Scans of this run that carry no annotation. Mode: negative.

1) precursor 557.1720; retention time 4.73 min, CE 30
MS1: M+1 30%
large (over 15%) | 161.0253,179.0348,256.9979,395.1390

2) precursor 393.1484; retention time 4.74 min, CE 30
large (over 15%) | 283.0251,298.0486,313.0716
small (up to 15%) | 255.0296,282.9528,282.9676,283.1302,298.1398,298.1530,298.1647,298.1778,313.1792

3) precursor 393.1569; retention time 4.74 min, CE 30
large (over 15%) | 283.0250,298.0482,313.0721
small (up to 15%) | 255.0302,269.0457,282.9419,283.1277,283.1400,298.1410,298.1530,298.1648

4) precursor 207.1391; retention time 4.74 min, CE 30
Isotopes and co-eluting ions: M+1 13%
large (over 15%) | 207.1385

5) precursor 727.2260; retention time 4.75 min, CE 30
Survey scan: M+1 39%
large (over 15%) | 521.2090,565.1957,683.2418,727.2284

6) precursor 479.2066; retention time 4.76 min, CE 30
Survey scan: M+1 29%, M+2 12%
large (over 15%) | 267.1967,293.1760,311.1884
small (up to 15%) | 185.0228,223.2072,249.1849,267.2922,268.3226,275.1686

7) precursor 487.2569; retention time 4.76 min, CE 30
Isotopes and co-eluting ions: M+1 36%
large (over 15%) | 224.8282

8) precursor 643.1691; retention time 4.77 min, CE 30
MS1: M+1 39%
large (over 15%) | 299.0081,437.1494,481.1392,557.1765,599.1784

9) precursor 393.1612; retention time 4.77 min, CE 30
large (over 15%) | 283.0252,298.0487,313.0721
small (up to 15%) | 255.0298,269.0447,282.9617,283.1109,283.1341,298.1293,298.1406,298.1535,298.1668

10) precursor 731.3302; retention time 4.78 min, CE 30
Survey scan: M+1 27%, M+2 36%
large (over 15%) | 549.2935,695.3486

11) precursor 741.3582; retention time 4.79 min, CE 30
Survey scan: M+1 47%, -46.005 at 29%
large (over 15%) | 387.2337,549.2939,695.3538

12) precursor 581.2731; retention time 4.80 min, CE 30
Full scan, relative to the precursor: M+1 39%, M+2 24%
large (over 15%) | 535.4258

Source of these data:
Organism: Ipomoea batatas
Mass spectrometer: Shimadzu LCMS-9030
Study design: Leaf metabolite profiles of four sweet potato cultivars grown in a randomized block trial in South Africa were compared by untargeted LC-MS. The aim was to find biochemical differences between cultivars.
Strain: Bellevue
Extract: 80% methanol
Material: leaves
Method: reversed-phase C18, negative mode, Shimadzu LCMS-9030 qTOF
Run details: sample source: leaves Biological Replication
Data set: Metabolomic profiles of sweet potato (Ipomoea batatas) cultivars: Insights into biochemical differences
